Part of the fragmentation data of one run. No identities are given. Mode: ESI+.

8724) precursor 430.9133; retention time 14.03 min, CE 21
MZ | rel_int
158.9640 | 100
430.9146 | 18
64.9775 | 13
60.0809 | 11
54.0032 | 3
416.4081 | 3
255.8373 | 3
79.0689 | 3
172.8648 | 3
281.1532 | 3
63.9180 | 3
117.0525 | 3
121.0683 | 3

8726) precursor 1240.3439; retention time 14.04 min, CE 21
MZ | rel_int
1240.3407 | 100
355.0701 | 48
221.0848 | 29
299.0617 | 18
356.0716 | 16
225.0427 | 16
429.0871 | 14
239.0946 | 12
449.2142 | 12
482.1659 | 12
926.7595 | 11
503.4982 | 10
468.2956 | 10
221.9180 | 10

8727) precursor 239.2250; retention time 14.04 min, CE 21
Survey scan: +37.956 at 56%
MZ | rel_int
102.1276 | 100
89.0597 | 10
133.0858 | 7

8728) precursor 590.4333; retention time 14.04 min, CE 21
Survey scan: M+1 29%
MZ | rel_int
102.1277 | 100
590.4269 | 25
215.2338 | 19
531.5912 | 17
287.0655 | 17
182.0775 | 16

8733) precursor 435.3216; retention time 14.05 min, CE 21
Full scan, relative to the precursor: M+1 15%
MZ | rel_int
435.3251 | 100
405.4970 | 25
81.9929 | 24
170.9075 | 23

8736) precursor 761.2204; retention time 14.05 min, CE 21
MZ | rel_int
761.2202 | 100
184.0731 | 63
158.9640 | 18
352.8985 | 14
391.3564 | 13
80.9480 | 12
372.0078 | 10
364.8673 | 10
440.2224 | 9
221.0441 | 9
91.0183 | 9

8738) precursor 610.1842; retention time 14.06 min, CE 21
MZ | rel_int
610.1840 | 100
355.0699 | 76
537.5358 | 24
285.0093 | 15
221.0842 | 15
72.0567 | 11
281.0482 | 11
392.4037 | 10
134.9533 | 10
414.8010 | 10

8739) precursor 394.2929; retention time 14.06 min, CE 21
MZ | rel_int
209.1173 | 100
151.0280 | 86
150.0264 | 72
394.2984 | 68
168.0374 | 62
170.0419 | 59
149.0232 | 55
239.3008 | 50
216.8106 | 44
238.9456 | 44
82.0655 | 41

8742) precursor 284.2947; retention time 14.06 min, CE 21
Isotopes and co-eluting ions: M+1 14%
MZ | rel_int
284.2947 | 100
88.0758 | 1

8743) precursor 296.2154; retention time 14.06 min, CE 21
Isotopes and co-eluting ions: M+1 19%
MZ | rel_int
296.2155 | 100
207.1856 | 44
125.1073 | 22

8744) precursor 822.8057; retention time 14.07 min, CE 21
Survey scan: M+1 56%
MZ | rel_int
822.8004 | 100
802.3368 | 37
173.7873 | 31
354.9668 | 31
498.4108 | 31
269.8636 | 29

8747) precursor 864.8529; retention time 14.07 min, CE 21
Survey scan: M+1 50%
MZ | rel_int
102.1277 | 100
864.8550 | 5
805.7207 | 3
350.7617 | 3
105.0700 | 3
392.4473 | 2
667.5014 | 2
118.8871 | 2

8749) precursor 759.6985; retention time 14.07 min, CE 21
MZ | rel_int
759.6986 | 100
299.0620 | 17
300.0627 | 9
281.0510 | 7
356.0709 | 7
391.3537 | 6
360.0294 | 6
355.0699 | 5
415.0371 | 5
301.0604 | 5
504.1088 | 4
149.0450 | 4
184.0731 | 4
416.0378 | 4

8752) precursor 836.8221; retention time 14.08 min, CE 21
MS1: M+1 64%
MZ | rel_int
500.3864 | 100
384.1835 | 93
237.9242 | 83

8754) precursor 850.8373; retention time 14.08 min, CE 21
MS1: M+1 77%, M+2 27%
MZ | rel_int
170.1539 | 100
442.4716 | 73
130.0195 | 71
577.5185 | 71
160.9939 | 70
430.1443 | 68
326.3266 | 67

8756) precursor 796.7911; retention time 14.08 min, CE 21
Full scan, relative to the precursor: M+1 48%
MZ | rel_int
671.6447 | 100
221.0600 | 96
554.4357 | 96
575.7366 | 93

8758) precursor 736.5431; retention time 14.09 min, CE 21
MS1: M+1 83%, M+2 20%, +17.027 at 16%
MZ | rel_int
736.5424 | 100
607.3913 | 12
663.4534 | 10
551.3278 | 10
495.2671 | 5
255.1492 | 3
252.2556 | 3
201.0452 | 3
349.2368 | 3
249.2455 | 3
525.9699 | 3

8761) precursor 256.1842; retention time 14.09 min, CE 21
MZ | rel_int
256.1841 | 100
194.0093 | 5
125.1072 | 1

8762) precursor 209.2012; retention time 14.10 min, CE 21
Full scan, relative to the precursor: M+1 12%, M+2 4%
MZ | rel_int
209.2011 | 100
149.0233 | 4
167.0339 | 1

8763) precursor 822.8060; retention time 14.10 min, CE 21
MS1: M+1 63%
MZ | rel_int
88.1122 | 100
202.0896 | 72
127.0499 | 52
86.9004 | 50
148.8205 | 50
226.7573 | 50
268.1794 | 46
700.0814 | 46
93.0383 | 46
190.7710 | 45

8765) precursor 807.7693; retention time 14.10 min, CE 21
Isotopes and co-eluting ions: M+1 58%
MZ | rel_int
619.0142 | 100
474.1189 | 97
244.9294 | 92
238.2249 | 90
104.0432 | 86

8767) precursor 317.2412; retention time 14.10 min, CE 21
MZ | rel_int
102.1277 | 100
152.8560 | 10
107.0681 | 10
266.7559 | 10
100.0809 | 9

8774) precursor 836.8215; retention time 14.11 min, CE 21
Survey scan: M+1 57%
MZ | rel_int
158.9643 | 100
102.1278 | 70
430.9128 | 59
491.5307 | 40
266.9743 | 39
180.8403 | 37
375.2357 | 35
248.7722 | 35
164.8975 | 35
638.7132 | 33
302.8622 | 33
374.8618 | 32
425.1076 | 30

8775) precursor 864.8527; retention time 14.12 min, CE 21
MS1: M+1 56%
MZ | rel_int
102.1276 | 100
103.1311 | 24
98.1191 | 11
99.1100 | 11
564.5731 | 10
659.9229 | 9
248.7477 | 8
276.0437 | 8

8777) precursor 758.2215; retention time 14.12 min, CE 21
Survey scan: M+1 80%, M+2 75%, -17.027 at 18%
MZ | rel_int
758.2213 | 100
299.0620 | 28
429.0880 | 15
281.0506 | 14
359.0289 | 14
355.0692 | 13
221.0847 | 10
415.0360 | 10
341.0179 | 10
503.1070 | 8
149.0447 | 7
239.0950 | 7
184.0734 | 5
225.0422 | 4

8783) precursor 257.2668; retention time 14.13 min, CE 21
MZ | rel_int
257.2668 | 100
195.0130 | 2
196.0052 | 2
138.8461 | 1
134.9838 | 1
70.9510 | 1
127.0679 | 1

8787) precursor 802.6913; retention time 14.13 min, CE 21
MZ | rel_int
413.2663 | 100
802.6927 | 35
139.1229 | 5
417.9165 | 5
668.4312 | 5
253.7728 | 5
590.3256 | 4
248.8099 | 4
108.9366 | 4
136.0406 | 4
611.7714 | 4
93.9234 | 4

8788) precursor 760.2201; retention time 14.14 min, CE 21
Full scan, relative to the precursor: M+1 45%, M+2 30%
MZ | rel_int
760.2213 | 100
184.0735 | 35
343.0140 | 11
301.0593 | 11
429.0898 | 9
341.0180 | 7
415.0354 | 7
431.0861 | 7
158.9644 | 6
355.0704 | 6
359.0287 | 6
352.8973 | 6
417.0356 | 6
505.1096 | 5

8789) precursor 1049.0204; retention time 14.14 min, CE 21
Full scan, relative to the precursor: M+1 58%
MZ | rel_int
1049.0140 | 100
861.7794 | 11
295.9882 | 11
210.0951 | 10

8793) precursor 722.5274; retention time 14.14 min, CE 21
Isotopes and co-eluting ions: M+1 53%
MZ | rel_int
722.5266 | 100
663.4541 | 36
607.3901 | 34
551.3288 | 23
495.2649 | 8
367.3102 | 3
439.2022 | 3
716.8681 | 3
348.8449 | 3
712.6478 | 3
79.9305 | 3
402.2949 | 3
247.9450 | 3
664.4573 | 3

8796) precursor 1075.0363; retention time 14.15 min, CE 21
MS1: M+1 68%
MZ | rel_int
1075.0330 | 100
685.4340 | 27
781.1759 | 9
413.2687 | 8
193.1625 | 7

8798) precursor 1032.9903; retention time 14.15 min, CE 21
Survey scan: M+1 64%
MZ | rel_int
1032.9885 | 100
421.5077 | 5
975.4861 | 4
186.2266 | 4
289.9962 | 4
276.0774 | 4
390.9110 | 4
365.7208 | 3
174.2213 | 3

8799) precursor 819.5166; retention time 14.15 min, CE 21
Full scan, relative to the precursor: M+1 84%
MZ | rel_int
156.1749 | 100
429.2376 | 72
460.8475 | 68
116.1000 | 67
162.0782 | 62

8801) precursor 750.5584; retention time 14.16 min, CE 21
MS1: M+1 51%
MZ | rel_int
88.1120 | 100
750.5581 | 55

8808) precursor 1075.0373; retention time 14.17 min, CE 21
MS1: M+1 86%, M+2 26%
MZ | rel_int
685.4351 | 100
686.4366 | 35
413.2658 | 20
146.8135 | 16
690.8580 | 16
127.0963 | 15
156.2050 | 14
440.8781 | 14
249.9488 | 13

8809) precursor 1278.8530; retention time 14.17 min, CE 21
MZ | rel_int
1278.8530 | 100
355.0705 | 38
359.0283 | 16
225.0428 | 13
932.5746 | 11
185.8400 | 11
690.1172 | 11

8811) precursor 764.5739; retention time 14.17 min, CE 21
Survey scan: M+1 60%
MZ | rel_int
102.1277 | 100
764.5740 | 39

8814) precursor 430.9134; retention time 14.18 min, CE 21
MZ | rel_int
158.9640 | 100
430.9163 | 17
64.9774 | 14
60.0809 | 10
311.2960 | 5
294.9396 | 5
332.2621 | 3
413.8210 | 3
420.8409 | 3
188.8466 | 3
367.2657 | 3
194.8388 | 3
68.0097 | 3

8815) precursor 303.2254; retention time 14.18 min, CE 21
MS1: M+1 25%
MZ | rel_int
102.1277 | 100
63.9461 | 10
299.3601 | 10
94.0266 | 9
218.8757 | 8

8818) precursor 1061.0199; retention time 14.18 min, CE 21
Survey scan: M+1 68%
MZ | rel_int
1061.0166 | 100
168.9481 | 8
284.1818 | 8
320.7702 | 7
371.8427 | 7
185.1274 | 6

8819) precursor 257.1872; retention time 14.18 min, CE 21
MZ | rel_int
257.1874 | 100
195.0121 | 3
203.0705 | 1

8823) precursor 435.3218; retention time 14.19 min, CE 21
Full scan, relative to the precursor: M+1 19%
MZ | rel_int
435.3265 | 100
212.9469 | 29
91.9318 | 27
91.0277 | 24

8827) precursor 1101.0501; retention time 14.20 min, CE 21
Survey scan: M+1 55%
MZ | rel_int
1101.0513 | 100
608.7115 | 8
858.6740 | 7
420.1271 | 7
442.7153 | 7
513.7736 | 7
580.3089 | 6
588.1268 | 6
542.2025 | 6
270.2021 | 6

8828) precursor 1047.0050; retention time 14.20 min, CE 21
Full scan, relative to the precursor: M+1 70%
MZ | rel_int
1047.0082 | 100
465.9424 | 10
524.8612 | 10
109.9345 | 9
576.2427 | 9
505.7524 | 9
419.4029 | 9
404.6639 | 8
293.3221 | 8

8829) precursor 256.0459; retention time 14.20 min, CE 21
MZ | rel_int
256.0460 | 100
194.0093 | 60
125.1072 | 7
88.0756 | 6

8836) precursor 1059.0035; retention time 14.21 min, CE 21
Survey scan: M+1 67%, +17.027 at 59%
MZ | rel_int
1059.0046 | 100
127.9956 | 5
769.5238 | 5
123.1595 | 5
203.2506 | 4
308.2848 | 4
870.4384 | 4

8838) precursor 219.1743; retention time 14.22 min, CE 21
MZ | rel_int
219.1742 | 100
177.0911 | 3
52.9185 | 2
52.9203 | 2
172.0754 | 2

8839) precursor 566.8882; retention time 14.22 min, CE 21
MZ | rel_int
311.3135 | 100
158.9642 | 88
299.3060 | 63
328.3413 | 57
327.3376 | 48
430.9152 | 47
300.3095 | 45
310.3105 | 44
282.2791 | 43
283.2831 | 41
282.2983 | 40
309.3276 | 31
142.0059 | 30
428.9629 | 30

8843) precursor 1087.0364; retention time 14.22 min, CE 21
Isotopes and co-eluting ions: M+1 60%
MZ | rel_int
1087.0345 | 100
202.0900 | 23
940.0575 | 15
649.0622 | 14
154.1591 | 13
497.1906 | 13
345.1192 | 12
833.4103 | 12
576.9586 | 12
413.8544 | 12

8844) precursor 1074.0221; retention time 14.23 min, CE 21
MZ | rel_int
1074.0258 | 100
939.5024 | 16
421.0361 | 15
647.4647 | 14
507.8904 | 14
459.4729 | 13
529.1044 | 13
272.1671 | 12
267.9469 | 11

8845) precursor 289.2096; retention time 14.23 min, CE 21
MZ | rel_int
88.1121 | 100
101.0714 | 14
243.8908 | 12
206.0331 | 12
96.9146 | 12
171.1643 | 12

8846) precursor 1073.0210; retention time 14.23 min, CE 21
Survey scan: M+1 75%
MZ | rel_int
1073.0221 | 100
123.0566 | 12
575.4492 | 12
911.1633 | 11
808.4306 | 11
263.1020 | 10
141.9793 | 10
653.5885 | 10
625.0955 | 10

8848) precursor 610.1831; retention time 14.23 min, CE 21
MZ | rel_int
610.1854 | 100
355.0696 | 66
537.5345 | 17
299.0608 | 11
284.7921 | 10
448.2245 | 10
532.8307 | 9
221.0846 | 9
535.9241 | 9
289.9345 | 8
70.0956 | 8

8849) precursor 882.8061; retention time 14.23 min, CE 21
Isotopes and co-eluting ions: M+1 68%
MZ | rel_int
369.3515 | 100
882.7986 | 27
677.1649 | 17
140.0732 | 17
686.2737 | 17
127.8967 | 16
214.0129 | 15
394.2119 | 15
111.0397 | 15

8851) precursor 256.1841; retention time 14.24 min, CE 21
MZ | rel_int
256.1842 | 100
194.0094 | 5
125.1070 | 1
88.0757 | 1

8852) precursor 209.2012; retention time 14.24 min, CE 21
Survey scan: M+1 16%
MZ | rel_int
209.2011 | 100
149.0233 | 4
167.0337 | 1

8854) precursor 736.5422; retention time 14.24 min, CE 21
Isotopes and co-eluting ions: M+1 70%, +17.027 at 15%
MZ | rel_int
736.5420 | 100
607.3890 | 12
663.4537 | 11
551.3267 | 11
495.2652 | 5
619.8466 | 3
77.9463 | 3
524.4329 | 3
164.0707 | 3
164.0281 | 2

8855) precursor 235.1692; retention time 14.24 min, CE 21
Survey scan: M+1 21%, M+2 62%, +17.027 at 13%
MZ | rel_int
235.1691 | 100
179.1069 | 1

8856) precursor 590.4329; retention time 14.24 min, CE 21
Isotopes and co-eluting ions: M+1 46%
MZ | rel_int
102.1276 | 100
590.4307 | 27
554.8457 | 14
160.9179 | 14
117.8836 | 13
587.9724 | 12
360.8039 | 12
327.0970 | 11
114.9610 | 11
344.0480 | 11

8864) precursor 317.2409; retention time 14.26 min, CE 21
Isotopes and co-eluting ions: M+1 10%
MZ | rel_int
102.1277 | 100
74.3573 | 10
275.5682 | 10
153.2212 | 10
172.6653 | 10
93.4408 | 9
270.5652 | 9
69.7998 | 9
261.3509 | 9
104.5091 | 9
74.5683 | 9
75.1731 | 8

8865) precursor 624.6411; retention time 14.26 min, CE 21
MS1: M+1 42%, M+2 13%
MZ | rel_int
88.1121 | 100
624.6357 | 45
203.0850 | 33
565.5657 | 16
295.1036 | 11
513.2557 | 10
221.0849 | 9
537.5352 | 8
270.1091 | 7
458.0564 | 7
239.0948 | 6
224.8997 | 6
282.2778 | 6
425.8626 | 6

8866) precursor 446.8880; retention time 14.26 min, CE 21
MZ | rel_int
174.9378 | 100
202.0898 | 51
149.0230 | 46
229.7934 | 39
333.9960 | 36
202.9204 | 34
68.9999 | 31
322.9873 | 29
62.0424 | 27
119.9109 | 26

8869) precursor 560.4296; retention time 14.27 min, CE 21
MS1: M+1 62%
MZ | rel_int
158.9642 | 100
405.3681 | 66
518.4430 | 61
102.9355 | 61
220.1631 | 60
64.9776 | 58
170.1547 | 56
269.1784 | 55
208.0560 | 52
143.8385 | 50
246.1544 | 49

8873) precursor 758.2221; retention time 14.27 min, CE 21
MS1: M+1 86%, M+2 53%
MZ | rel_int
758.2217 | 100
299.0612 | 29
429.0884 | 19
355.0692 | 13
281.0518 | 13
415.0376 | 11
359.0294 | 11
503.1064 | 11
149.0451 | 8
239.0949 | 8
225.0434 | 8
221.0850 | 7
341.0176 | 6
344.9761 | 4

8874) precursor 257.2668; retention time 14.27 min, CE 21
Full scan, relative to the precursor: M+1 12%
MZ | rel_int
257.2668 | 100
196.0055 | 2
195.0119 | 2
62.0080 | 1
158.8989 | 1
69.9003 | 1
224.2428 | 1

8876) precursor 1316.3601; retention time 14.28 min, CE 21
MZ | rel_int
1316.3669 | 100
355.0703 | 47
429.0887 | 35
221.0845 | 30
299.0630 | 28
356.0701 | 23
430.0869 | 20
225.0431 | 20
281.0508 | 15
357.0703 | 15
960.1436 | 12
359.0280 | 11
968.7382 | 10
858.5353 | 10

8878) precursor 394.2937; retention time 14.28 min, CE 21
MZ | rel_int
209.1178 | 100
149.0236 | 70
151.0283 | 65
71.0857 | 53
150.0266 | 51

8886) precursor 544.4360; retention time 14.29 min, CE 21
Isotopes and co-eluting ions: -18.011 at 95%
MZ | rel_int
227.0830 | 100
158.9641 | 98
431.3972 | 85
369.7422 | 74
174.2058 | 70
353.4179 | 63
149.0745 | 62
324.2180 | 61
153.0550 | 59

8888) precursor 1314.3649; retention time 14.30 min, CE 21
MZ | rel_int
1314.3672 | 100
355.0713 | 61
221.0842 | 45
299.0624 | 42
203.0851 | 38
281.0510 | 38
429.0858 | 27
802.7404 | 20
493.2575 | 19
188.8769 | 17
271.7608 | 17
810.1823 | 17

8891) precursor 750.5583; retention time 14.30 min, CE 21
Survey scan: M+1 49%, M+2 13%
MZ | rel_int
88.1120 | 100
750.5582 | 55

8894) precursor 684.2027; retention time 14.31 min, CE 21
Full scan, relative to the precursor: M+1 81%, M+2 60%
MZ | rel_int
684.2023 | 100
429.0889 | 39
355.0697 | 28
359.0281 | 27
341.0176 | 14
73.0468 | 9
221.0843 | 8
239.0949 | 7
281.0523 | 7
299.0598 | 7
650.7379 | 6
493.9889 | 5
295.6862 | 5
224.9405 | 4

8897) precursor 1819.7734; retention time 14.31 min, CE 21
MZ | rel_int
177.5721 | 100
190.8358 | 98
292.4890 | 95
459.7743 | 95
894.3859 | 92
251.0911 | 88
167.6872 | 85
163.6827 | 82

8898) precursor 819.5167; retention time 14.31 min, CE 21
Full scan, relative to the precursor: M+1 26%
MZ | rel_int
156.1750 | 100
202.0897 | 95
429.2393 | 94
434.9045 | 69
581.9465 | 65
550.9824 | 62
361.3816 | 60
298.1146 | 55
538.4386 | 54
141.9536 | 54
387.4361 | 53
328.3223 | 53
261.9592 | 52
346.0485 | 51

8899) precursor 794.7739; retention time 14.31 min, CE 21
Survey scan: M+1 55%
MZ | rel_int
369.3520 | 100
132.1382 | 33
373.9833 | 27
409.8858 | 26
608.4833 | 25
785.0042 | 24
630.2290 | 24
258.8340 | 22
101.9626 | 22
445.3110 | 20

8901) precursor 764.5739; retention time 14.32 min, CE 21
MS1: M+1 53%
MZ | rel_int
102.1277 | 100
764.5742 | 38

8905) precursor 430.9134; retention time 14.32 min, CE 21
MZ | rel_int
158.9640 | 100
430.9143 | 17
64.9775 | 9
60.0808 | 7
361.0249 | 3
98.9842 | 3
342.2626 | 3

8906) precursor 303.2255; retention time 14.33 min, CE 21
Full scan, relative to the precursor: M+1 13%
MZ | rel_int
102.1277 | 100
56.9482 | 10
133.8980 | 9
77.0136 | 9
60.8931 | 8

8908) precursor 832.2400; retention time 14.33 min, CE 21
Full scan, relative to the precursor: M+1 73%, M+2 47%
MZ | rel_int
832.2405 | 100
355.0695 | 65
369.3518 | 22
299.0618 | 21
221.0848 | 13
281.0517 | 9
285.0097 | 8
461.4529 | 7
158.9643 | 7
99.9881 | 6
359.0285 | 6
823.6924 | 6
311.1829 | 6
442.3920 | 6

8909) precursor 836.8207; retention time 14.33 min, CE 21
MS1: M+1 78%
MZ | rel_int
197.0482 | 100
293.2711 | 99
533.9700 | 96
341.4198 | 94
143.0957 | 91
357.0688 | 91
351.9788 | 90
112.0838 | 88
137.1434 | 87
194.1633 | 87

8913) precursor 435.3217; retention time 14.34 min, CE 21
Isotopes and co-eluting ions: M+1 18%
MZ | rel_int
435.3248 | 100
413.9304 | 39
219.2059 | 37
93.9132 | 35
176.0260 | 35
287.9182 | 32
106.8854 | 32
209.8766 | 32

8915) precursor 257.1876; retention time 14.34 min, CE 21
MZ | rel_int
257.1875 | 100
195.0126 | 4
196.0047 | 2
58.0881 | 1
94.8869 | 1
66.0287 | 1

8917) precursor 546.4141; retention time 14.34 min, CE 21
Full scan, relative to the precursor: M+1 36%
MZ | rel_int
156.1383 | 100
80.9478 | 51
217.2585 | 36
464.2985 | 35
229.0810 | 34
142.0917 | 33
156.0879 | 31

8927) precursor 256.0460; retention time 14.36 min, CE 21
MZ | rel_int
256.0461 | 100
194.0092 | 64
125.1073 | 9
157.0792 | 7

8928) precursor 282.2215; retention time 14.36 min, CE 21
MZ | rel_int
282.2216 | 100
254.8448 | 4
91.9364 | 3
64.9287 | 3
156.1286 | 3

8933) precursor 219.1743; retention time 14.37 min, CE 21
MZ | rel_int
219.1743 | 100
108.9150 | 3
201.1589 | 2
203.1442 | 2
107.9885 | 2
60.9942 | 2

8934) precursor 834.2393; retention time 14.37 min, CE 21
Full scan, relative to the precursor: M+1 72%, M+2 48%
MZ | rel_int
834.2381 | 100
355.0702 | 25
172.1696 | 19
202.0899 | 16
357.0691 | 13
416.0351 | 12
221.0843 | 11
265.1917 | 10
288.2679 | 9
414.0097 | 7
339.6729 | 7

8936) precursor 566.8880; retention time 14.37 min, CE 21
MZ | rel_int
430.9137 | 100
158.9639 | 75
328.3401 | 64
327.3367 | 64
311.3134 | 53
310.3107 | 47
300.3076 | 43
282.2788 | 38
310.3308 | 38
299.3055 | 37
283.2829 | 33
455.0206 | 30
410.8756 | 27
246.8623 | 26

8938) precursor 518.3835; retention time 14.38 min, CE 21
MZ | rel_int
128.1070 | 100
137.9842 | 25
204.0310 | 24
366.0443 | 23
97.9767 | 23

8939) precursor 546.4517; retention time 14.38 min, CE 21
MZ | rel_int
156.1385 | 100
83.5912 | 36
96.1892 | 35
77.6847 | 34
61.8487 | 32
95.3714 | 31
109.7452 | 31

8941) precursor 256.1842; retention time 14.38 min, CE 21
MZ | rel_int
256.1841 | 100
194.0092 | 5
125.1073 | 1

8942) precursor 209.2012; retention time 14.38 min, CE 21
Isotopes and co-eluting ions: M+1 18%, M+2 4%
MZ | rel_int
209.2011 | 100
149.0234 | 4
167.0338 | 1

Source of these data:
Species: Homo sapiens; human cytomegalovirus
Instrument: Thermo Orbitrap Exploris 240
Study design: Human foreskin fibroblasts infected with HCMV were treated with the viral DNA synthesis inhibitor phosphonoacetic acid or water vehicle. The study tests whether late viral gene expression is required for the increase in phosphatidylcholine lipids seen in infection.
Sample: method: positive mode, reversed phase C18; dose: 100 ug/mL; material: cultured primary fibroblast cells; treatment: HCMV infection with phosphonoacetic acid; time: 72 hours post infection; strain: primary human foreskin fibroblasts (HFF)
Data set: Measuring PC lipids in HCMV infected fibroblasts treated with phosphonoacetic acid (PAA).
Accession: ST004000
